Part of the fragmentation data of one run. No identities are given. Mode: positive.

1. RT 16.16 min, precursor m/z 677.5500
strong (>30%): 184.0692 185.0801
medium (5-30%): 186.0897 659.5820

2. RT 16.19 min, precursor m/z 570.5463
strong (>30%): 225.1222 272.2535
medium (5-30%): 135.0737 254.2597 271.2275 328.3520 496.5171
weak (<5%): 123.0760 137.0749 207.1653

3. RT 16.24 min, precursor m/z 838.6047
strong (>30%): 780.6144 802.5003
medium (5-30%): 549.0749 653.5029 698.5508 779.6055 803.5096 820.8020
weak (<5%): 652.6093 756.5045

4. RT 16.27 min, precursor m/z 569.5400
strong (>30%): 225.1505 272.2371
medium (5-30%): 123.0524 135.0406 149.0569 254.2500 271.2685 328.2835 496.4955 569.5420

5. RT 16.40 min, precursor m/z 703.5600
strong (>30%): 184.0727
medium (5-30%): 185.0515 186.0791 685.6033
weak (<5%): 684.6736

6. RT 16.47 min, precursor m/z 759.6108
strong (>30%): 184.0733
medium (5-30%): 124.9989 185.0770 509.1620 556.8245 576.4947 625.5602
weak (<5%): 208.9537 231.0530 642.9821

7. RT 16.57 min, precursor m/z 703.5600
strong (>30%): 184.0469 185.0658
medium (5-30%): 186.0948 685.5945

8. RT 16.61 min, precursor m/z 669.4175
strong (>30%): 611.3236
medium (5-30%): 369.3011 399.1396 411.2619 425.3612 540.4119 543.5966 581.5326 651.5981 652.4148

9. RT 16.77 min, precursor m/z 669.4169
strong (>30%): 611.4205 651.5195
medium (5-30%): 312.3176 341.4025 417.0802 459.3424 587.1861 612.0935 618.6721 634.6365

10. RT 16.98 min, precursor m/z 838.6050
strong (>30%): 146.9818 548.4743 570.4573 694.4493 753.5242
medium (5-30%): 184.0730 547.4744 569.4562 653.5396 693.4464

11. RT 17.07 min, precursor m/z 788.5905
strong (>30%): 730.5616
medium (5-30%): 184.0880 647.5266 729.6196
weak (<5%): 262.2457 524.3434 526.4171 603.7312 608.5793 759.2422

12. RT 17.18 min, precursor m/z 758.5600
strong (>30%): 184.0096
medium (5-30%): 185.0345 186.0258

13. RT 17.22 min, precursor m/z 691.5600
strong (>30%): 184.0325
medium (5-30%): 185.0270 186.0237 673.5477
weak (<5%): 672.5699

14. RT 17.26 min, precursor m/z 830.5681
strong (>30%): 184.1063
medium (5-30%): 250.2933 488.5871 506.6043
weak (<5%): 490.7314 544.4790 771.5549

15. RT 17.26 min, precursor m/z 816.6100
strong (>30%): 757.3701 758.5381
medium (5-30%): 184.0497 520.3627 603.5568 633.4459 647.5612 798.8474
weak (<5%): 632.2502 654.6179

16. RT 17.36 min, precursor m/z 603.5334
strong (>30%): 263.1690 267.2327 319.1964 529.4739
medium (5-30%): 135.0249 163.0750 175.0735 177.1579 245.1864 249.1090

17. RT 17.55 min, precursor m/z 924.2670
strong (>30%): 285.0095 341.0179 355.0696 359.0282
medium (5-30%): 149.0446 223.0641 225.0430 281.0510 299.0614 429.0888

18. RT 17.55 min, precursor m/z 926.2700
strong (>30%): 429.0538 431.0945 891.0837
medium (5-30%): 341.0671 355.0050 356.1014 357.0619 371.0763 430.1145 447.1445

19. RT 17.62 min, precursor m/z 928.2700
strong (>30%): 431.1624 892.3524 893.2051
medium (5-30%): 355.0819 357.1406 429.0838 430.1793 432.1788 433.1547 447.1576

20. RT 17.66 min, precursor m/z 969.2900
strong (>30%): 756.6375 805.5095 887.7723
medium (5-30%): 525.2635 750.3828 783.6353 886.5445 905.5345 927.7303 951.7230

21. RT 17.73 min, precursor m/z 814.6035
strong (>30%): 629.5843 756.5792
medium (5-30%): 627.5384 628.6397 673.5612
weak (<5%): 502.4062 757.1925

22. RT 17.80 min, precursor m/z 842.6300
strong (>30%): 784.6132 804.5792
medium (5-30%): 783.5430 805.6052
weak (<5%): 657.6653 659.3834 782.8613 806.5864 807.4448 810.7083

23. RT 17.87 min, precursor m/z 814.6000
strong (>30%): 629.5770 756.6154
medium (5-30%): 627.6014 628.5864
weak (<5%): 184.0843 673.7141 755.9427 771.4109

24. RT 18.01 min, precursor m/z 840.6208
strong (>30%): 655.6223 782.5653
medium (5-30%): 184.0637 653.5795 654.5956 657.4767 780.6021 781.5243 808.5171
weak (<5%): 822.6958

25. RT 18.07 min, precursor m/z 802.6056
strong (>30%): 184.0732 619.4651
medium (5-30%): 146.9819 189.2216 298.9986 371.0782 438.2624 597.4855 608.0126 720.4551

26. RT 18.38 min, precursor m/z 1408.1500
strong (>30%): 703.6366 704.6338 886.6401 887.6912
medium (5-30%): 705.6293 888.6873
weak (<5%): 685.6512 686.6045 717.6836 718.6871

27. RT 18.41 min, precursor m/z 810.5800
strong (>30%): 184.0732
medium (5-30%): 185.0768 186.0776
weak (<5%): 124.9997 187.0811

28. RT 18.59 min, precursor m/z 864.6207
strong (>30%): 733.5300 806.6102
medium (5-30%): 679.4082 732.7736 846.6425
weak (<5%): 522.5248 772.6529 804.5238 805.5068 832.4864

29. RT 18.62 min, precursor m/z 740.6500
strong (>30%): 184.0071
medium (5-30%): 184.9910 185.9928 722.7055
weak (<5%): 502.3569 599.5266 710.7726

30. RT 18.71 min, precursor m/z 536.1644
strong (>30%): 149.0448 281.0509 299.0615 415.0363
medium (5-30%): 167.0554 221.0845 223.0636 341.0179 344.9761 359.0283

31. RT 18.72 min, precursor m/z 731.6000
strong (>30%): 184.0657
medium (5-30%): 185.0723 186.0558 682.3492 713.5790
weak (<5%): 237.0346 238.1198 681.4489 683.3055

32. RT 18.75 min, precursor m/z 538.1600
strong (>30%): 149.0448 151.0416 281.0508 282.0512 283.0481 299.0612 300.0620 301.0588 346.9741 417.0348

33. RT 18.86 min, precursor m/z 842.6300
strong (>30%): 784.7175
medium (5-30%): 657.6009 783.6585 804.7731
weak (<5%): 184.1662 478.4431 656.6666 679.7200 805.7284 824.8342

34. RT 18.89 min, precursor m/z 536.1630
strong (>30%): 149.0448 281.0509 299.0615 415.0363
medium (5-30%): 167.0555 221.0846 223.0640 341.0178 344.9763 359.0285

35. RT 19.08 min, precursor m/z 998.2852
strong (>30%): 355.1225 429.0383 503.0757 963.0646
medium (5-30%): 281.0359 299.0995 340.9922 371.0664 445.1097 519.1640

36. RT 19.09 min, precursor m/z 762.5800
strong (>30%): 184.0732 185.0769 186.0777
medium (5-30%): 187.0810
weak (<5%): 124.9997 127.0044 188.0821

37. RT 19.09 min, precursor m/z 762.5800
strong (>30%): 184.0630 185.0303 186.0526
medium (5-30%): 187.0777
weak (<5%): 188.1569 498.4844 504.3414

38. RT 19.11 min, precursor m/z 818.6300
strong (>30%): 184.0517 760.7310
medium (5-30%): 677.5908 759.5800
weak (<5%): 532.4214 631.6198 632.7573 780.6460

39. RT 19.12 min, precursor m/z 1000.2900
strong (>30%): 355.0664 371.1985 429.1072 430.0354 431.1460 503.1576 504.0705 505.0927 964.6042 965.3611

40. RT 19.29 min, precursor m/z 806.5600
strong (>30%): 146.9818 601.5189 623.5009 747.4940
medium (5-30%): 184.0733 806.5679
weak (<5%): 465.2385 467.2536 524.3105

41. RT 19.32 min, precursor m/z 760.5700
strong (>30%): 184.0876 185.0747
medium (5-30%): 186.0752
weak (<5%): 497.4220 498.4026

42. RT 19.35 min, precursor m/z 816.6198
strong (>30%): 184.0447 631.5202 675.4260 758.6314
medium (5-30%): 504.3104 550.4128 757.6169
weak (<5%): 506.3785 526.3237 773.5431

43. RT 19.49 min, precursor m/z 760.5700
strong (>30%): 183.9913
medium (5-30%): 184.9867 186.0391
weak (<5%): 497.3676 636.5358

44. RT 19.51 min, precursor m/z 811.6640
strong (>30%): 183.9949 753.5788
medium (5-30%): 185.1140 186.0809

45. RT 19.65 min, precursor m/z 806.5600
strong (>30%): 146.9818 623.5010 747.4941 806.5680
medium (5-30%): 184.0732 601.5190
weak (<5%): 491.2532 550.3264

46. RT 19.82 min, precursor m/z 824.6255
strong (>30%): 766.5861
medium (5-30%): 184.0487 544.2897 570.3792 765.5355 792.7144
weak (<5%): 185.0526 641.5713 688.6139 764.5286

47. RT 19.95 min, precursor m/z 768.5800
strong (>30%): 184.0000 627.5126
medium (5-30%): 185.0154 186.0089 527.3143 709.4724
weak (<5%): 526.2861 528.2922 587.6981 626.5585

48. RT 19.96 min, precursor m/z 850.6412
strong (>30%): 627.6894 791.5880 792.6719
medium (5-30%): 544.3836 566.3143 577.5096 667.6337 719.7023 790.6129 818.6875

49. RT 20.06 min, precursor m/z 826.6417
strong (>30%): 184.0731
medium (5-30%): 168.1013 185.0763 407.1983 447.0641 458.5167 565.3630 655.2776

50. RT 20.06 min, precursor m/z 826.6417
strong (>30%): 767.6060 768.6210
medium (5-30%): 184.0759 184.8114 583.6940 627.7262 641.6107 766.9608 794.7798
weak (<5%): 808.8644

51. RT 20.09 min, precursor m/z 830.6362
strong (>30%): 771.4992 772.6958
medium (5-30%): 184.0338 647.5998
weak (<5%): 504.3817 735.7551 790.8527 794.6666 796.2808 816.4263

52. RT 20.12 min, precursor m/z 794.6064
strong (>30%): 183.9938 735.5076
medium (5-30%): 611.4950 734.8141
weak (<5%): 184.9798 508.3568 527.3810

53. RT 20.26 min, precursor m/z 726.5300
strong (>30%): 362.2443 364.2406 365.2176 366.2070
medium (5-30%): 361.2302 363.2642 707.5122 708.5182
weak (<5%): 266.2200 267.2296

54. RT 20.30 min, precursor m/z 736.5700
strong (>30%): 184.0733
medium (5-30%): 185.0769 186.0776
weak (<5%): 124.9998

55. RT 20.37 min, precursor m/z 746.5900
strong (>30%): 184.0383 703.4508
medium (5-30%): 185.0166 186.0349 605.4998
weak (<5%): 386.2420 463.3249 481.2783 623.5486

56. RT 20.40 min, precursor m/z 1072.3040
strong (>30%): 355.0338 356.0545 429.1129 503.0834 504.1150 1038.2543
medium (5-30%): 281.1065 371.1243 430.1078 1037.3547

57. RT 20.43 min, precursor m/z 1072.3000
strong (>30%): 281.0467 355.0828 429.1630 503.0683 1036.6918 1037.3889
medium (5-30%): 341.1001 371.1215 445.2113 1021.2640

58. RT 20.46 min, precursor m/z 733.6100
strong (>30%): 183.9994
medium (5-30%): 185.0249 186.0359 715.5898
weak (<5%): 292.3036 733.6194

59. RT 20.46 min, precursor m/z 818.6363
strong (>30%): 760.5840
medium (5-30%): 184.0284 759.6544
weak (<5%): 458.2482 633.6790 677.5397 758.5765

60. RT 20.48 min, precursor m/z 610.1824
strong (>30%): 221.0845 285.0096 355.0699
medium (5-30%): 149.0449 239.0951 266.9991 281.0511 299.0616 400.9847 415.0366

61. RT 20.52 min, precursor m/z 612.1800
strong (>30%): 221.0843 355.0695 356.0705 357.0676
medium (5-30%): 149.0447 281.0507 285.0094 287.0070 299.0612 402.9822

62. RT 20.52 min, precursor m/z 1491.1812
strong (>30%): 731.5676 760.5520 943.6183
medium (5-30%): 774.5679
weak (<5%): 713.6575 745.6755 863.6763 884.7128 914.6857 1432.1869

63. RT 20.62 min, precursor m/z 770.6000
strong (>30%): 184.0092
medium (5-30%): 184.9911 629.5204
weak (<5%): 186.0265 508.4476 529.3176 530.3358 628.5116

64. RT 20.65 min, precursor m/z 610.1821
strong (>30%): 221.0845 285.0096 355.0699
medium (5-30%): 149.0449 239.0950 266.9990 281.0511 299.0615 400.9845 418.9953

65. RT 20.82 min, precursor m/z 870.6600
strong (>30%): 812.7936
medium (5-30%): 811.8167 832.7421 833.7249
weak (<5%): 184.0978 687.7610 810.7397 852.6207

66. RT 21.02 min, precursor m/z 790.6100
strong (>30%): 184.0733 185.0769 186.0778
medium (5-30%): 187.0812
weak (<5%): 124.9996 127.0043 188.0829

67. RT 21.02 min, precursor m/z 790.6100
strong (>30%): 184.0830 185.1018 186.0908
medium (5-30%): 187.1041
weak (<5%): 188.0746 526.4735 527.4654 731.6079

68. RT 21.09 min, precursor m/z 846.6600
strong (>30%): 184.0832 788.6531
medium (5-30%): 787.6289 808.5920 809.5233
weak (<5%): 605.5507 661.5491 663.5172 789.3630 828.7302

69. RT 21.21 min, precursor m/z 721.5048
strong (>30%): 184.0347
medium (5-30%): 281.3067 283.3455 538.5357 580.6118 597.7163 660.6570 703.6284
weak (<5%): 482.3181 596.5568

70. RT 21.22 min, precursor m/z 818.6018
strong (>30%): 183.9889
medium (5-30%): 550.2659 633.5413 759.4804
weak (<5%): 508.4053 676.5702 677.5073 760.6727 775.5717

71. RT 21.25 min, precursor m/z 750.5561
strong (>30%): 184.0732 495.2666 551.3287 607.3914
medium (5-30%): 146.9818 185.0769 186.0777 663.4546
weak (<5%): 361.2745 439.2022

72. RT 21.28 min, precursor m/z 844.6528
strong (>30%): 659.5649 785.5369 786.5792
medium (5-30%): 184.0065
weak (<5%): 550.3535 661.7140 752.6417 760.7053 812.7233 827.4811

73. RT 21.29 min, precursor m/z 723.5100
strong (>30%): 599.5443 625.5475 664.4672
medium (5-30%): 184.0390 598.5340 663.5522
weak (<5%): 184.9958 582.5289 607.4255 705.5674

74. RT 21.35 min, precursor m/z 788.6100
strong (>30%): 184.0448
medium (5-30%): 185.0227 186.0220
weak (<5%): 504.3397

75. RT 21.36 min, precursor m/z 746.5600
strong (>30%): 184.0733 605.5737
medium (5-30%): 185.0732 603.5975 604.6462 728.6436
weak (<5%): 727.6696

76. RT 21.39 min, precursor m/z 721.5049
strong (>30%): 184.0732
medium (5-30%): 185.0769 186.0775
weak (<5%): 124.9996 603.5107

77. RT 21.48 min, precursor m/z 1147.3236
strong (>30%): 1113.2079
medium (5-30%): 326.9351 355.0937 356.1759 429.1521 431.2416 505.1254 815.1510 1112.2173
weak (<5%): 299.1637

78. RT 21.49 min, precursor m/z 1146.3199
strong (>30%): 355.0898 1111.0442
medium (5-30%): 281.0710 370.8341 429.1470 445.0896 503.0754 740.5847 1095.2145 1109.5211

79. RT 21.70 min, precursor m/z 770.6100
strong (>30%): 629.6166 710.6022
medium (5-30%): 184.0563 711.5541
weak (<5%): 364.2878 407.3403 504.3777 530.3728 630.2409 709.6841

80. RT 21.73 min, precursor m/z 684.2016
strong (>30%): 149.0449 221.0845 225.0430 341.0180 355.0700 359.0284 429.0891
medium (5-30%): 239.0951 285.0098 400.9847

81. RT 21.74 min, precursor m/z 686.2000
strong (>30%): 149.0448 221.0844 225.0430 341.0177 343.0155 355.0696 357.0675 359.0281 361.0260 431.0872

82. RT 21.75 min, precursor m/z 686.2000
strong (>30%): 429.0828 430.0848 431.0833
medium (5-30%): 341.0198 343.0558 355.1519 356.1543 357.0485
weak (<5%): 342.0193 358.9840

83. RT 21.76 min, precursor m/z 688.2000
strong (>30%): 149.0448 221.0842 343.0157 344.0163 345.0139 357.0674 361.0261 362.0264 363.0237 431.0864

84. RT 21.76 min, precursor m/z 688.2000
strong (>30%): 431.0318 432.0297 433.0390
medium (5-30%): 342.9492 355.0521 357.0373 358.0512 359.0193 429.0606 430.0583

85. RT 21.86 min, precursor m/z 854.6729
strong (>30%): 796.6705
medium (5-30%): 494.3902 520.2891 769.7042 794.7471 795.7343 836.4382 837.6619
weak (<5%): 184.1358 731.6133

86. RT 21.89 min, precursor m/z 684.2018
strong (>30%): 149.0448 221.0845 225.0428 341.0179 355.0697 359.0284 429.0889
medium (5-30%): 239.0949 285.0096 299.0616

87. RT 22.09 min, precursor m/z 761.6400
strong (>30%): 184.0233
medium (5-30%): 185.0227 186.0270 743.5847

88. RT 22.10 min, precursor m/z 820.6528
strong (>30%): 183.9850 761.5328 762.5471
medium (5-30%): 552.3211 678.3936 679.6263 777.5245 802.8271
weak (<5%): 635.5397 658.7786

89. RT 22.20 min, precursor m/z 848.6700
strong (>30%): 184.0116 790.6531
medium (5-30%): 415.2370 665.6304 789.5599 810.8891
weak (<5%): 562.4688 707.5820 788.6034 811.7386

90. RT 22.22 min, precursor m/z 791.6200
strong (>30%): 184.0732 185.0768
medium (5-30%): 186.0776
weak (<5%): 124.9997 187.0807

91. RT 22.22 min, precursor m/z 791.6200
strong (>30%): 184.0800 185.0649
medium (5-30%): 186.0496
weak (<5%): 187.0654 525.4831

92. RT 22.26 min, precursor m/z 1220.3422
strong (>30%): 355.1458 1186.2406
medium (5-30%): 356.1714 429.0831 430.1288 445.0864 504.1873 812.7609 1168.7109 1184.9614

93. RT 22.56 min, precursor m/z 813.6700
strong (>30%): 184.0163
medium (5-30%): 185.0260 186.0644 755.6625 795.7430
weak (<5%): 628.6302 689.5853 753.6304 754.7283 794.5906

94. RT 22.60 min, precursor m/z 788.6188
strong (>30%): 184.0537
medium (5-30%): 185.0544 745.5618 746.5618
weak (<5%): 186.0930 428.2640 648.5893 664.6481 665.6547 771.7403

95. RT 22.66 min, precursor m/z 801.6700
strong (>30%): 184.0628
medium (5-30%): 185.0581 186.0350 782.6684 783.7070
weak (<5%): 676.6708 677.6967 741.6607 742.7620

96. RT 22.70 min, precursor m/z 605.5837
strong (>30%): 299.1960 346.2934 570.5162 588.5021
medium (5-30%): 569.5198
weak (<5%): 300.2603 345.3227 587.0422

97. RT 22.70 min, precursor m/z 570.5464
strong (>30%): 225.1844 272.2748 299.2339
medium (5-30%): 123.1007 135.0992 137.1711 149.0508 254.2864 271.2835 328.3304

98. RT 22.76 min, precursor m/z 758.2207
strong (>30%): 149.0448 221.0845 225.0429 281.0509 299.0615 341.0178 355.0698 359.0283 415.0365
medium (5-30%): 184.0734

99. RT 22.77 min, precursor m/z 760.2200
strong (>30%): 149.0448 184.0732 221.0844 281.0508 299.0614 341.0172 359.0285 417.0345
medium (5-30%): 301.0587 361.0263

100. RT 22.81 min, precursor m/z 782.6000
strong (>30%): 390.3529 392.3523 393.3321 394.3215
medium (5-30%): 389.3342 391.3797 641.6689 723.6381 763.7318 764.6783

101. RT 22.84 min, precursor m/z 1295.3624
strong (>30%): 429.1385 430.1245 502.9908 1259.7959 1260.7102 1261.4440
medium (5-30%): 355.1891 431.0509 519.2290 822.1254

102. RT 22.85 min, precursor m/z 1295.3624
strong (>30%): 355.1024 1260.1355
medium (5-30%): 325.0096 340.9633 356.1151 371.1344 429.1024 430.1617 503.3164 504.1494

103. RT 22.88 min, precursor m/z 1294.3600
strong (>30%): 355.0354 429.0535 1258.5399 1259.4078
medium (5-30%): 341.0537 371.0770 445.2199 503.1249 1242.5581 1243.5773

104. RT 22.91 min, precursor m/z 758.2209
strong (>30%): 149.0448 184.0733 281.0509 299.0616
medium (5-30%): 221.0844 225.0429 341.0179 355.0695 359.0283 415.0363

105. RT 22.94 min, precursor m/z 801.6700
strong (>30%): 184.0563
medium (5-30%): 185.0464 186.1094 782.7769 783.7947
weak (<5%): 759.7177

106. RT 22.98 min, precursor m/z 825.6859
strong (>30%): 184.0311 766.5782 825.6853
medium (5-30%): 184.9426 765.6123 807.6931
weak (<5%): 642.7322 684.6405 764.6595 795.9849

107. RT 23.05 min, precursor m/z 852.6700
strong (>30%): 184.0100
medium (5-30%): 185.0036 186.0123 792.5475 793.5887
weak (<5%): 565.4912 566.5106 668.6649 669.6950 822.7977

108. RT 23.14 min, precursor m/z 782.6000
strong (>30%): 420.2967 421.2785 422.2666
medium (5-30%): 361.2249 362.2195 363.2198 641.5315 764.5731
weak (<5%): 723.5120 763.6367

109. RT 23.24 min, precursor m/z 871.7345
strong (>30%): 268.1542 787.6396 813.6575
medium (5-30%): 184.2016 185.1737 250.1639 269.2644 688.6759 689.7809 794.6662

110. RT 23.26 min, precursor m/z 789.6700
strong (>30%): 184.0851
medium (5-30%): 185.0983 186.0725 770.7598 771.8121

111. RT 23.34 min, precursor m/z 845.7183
strong (>30%): 184.1325 530.6862 660.6783 683.6582 761.8159 787.5839 803.7354 816.3055 827.8965 836.6616

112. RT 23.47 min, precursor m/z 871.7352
strong (>30%): 812.6450 813.7020
medium (5-30%): 688.6333 689.6299 730.8749 787.6803 795.2686 835.7117 853.2651 854.0949

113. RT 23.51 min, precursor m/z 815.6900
strong (>30%): 184.0519
medium (5-30%): 185.0388 186.0414 797.6422
weak (<5%): 795.6855

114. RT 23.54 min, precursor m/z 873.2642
strong (>30%): 813.7689 814.6989
medium (5-30%): 185.0314 688.8459 689.8167 835.5599 843.2654 843.9163
weak (<5%): 801.7843 855.8990

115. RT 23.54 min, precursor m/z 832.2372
strong (>30%): 149.0448 221.0844 281.0508 299.0614 355.0697
medium (5-30%): 225.0428 285.0096 341.0179 359.0281 415.0363

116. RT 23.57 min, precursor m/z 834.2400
strong (>30%): 149.0447 221.0842 281.0508 299.0615 355.0696 356.0704 357.0678
medium (5-30%): 225.0428 239.0952 417.0342

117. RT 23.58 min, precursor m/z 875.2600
strong (>30%): 815.7104 816.5553
medium (5-30%): 184.0467 318.1868 691.7456 844.3777 845.2699
weak (<5%): 601.5731 743.9375 799.6144

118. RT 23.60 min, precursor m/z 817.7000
strong (>30%): 184.0049
medium (5-30%): 184.9866 185.9900 799.6788
weak (<5%): 774.5732

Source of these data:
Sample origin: Homo sapiens
MS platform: LTQ Velos ETD
Sample: material: blood plasma; method: LC-MS/MS lipidomics positive mode; clinical group: undiagnosed disease network participant (proband or relative)
Project: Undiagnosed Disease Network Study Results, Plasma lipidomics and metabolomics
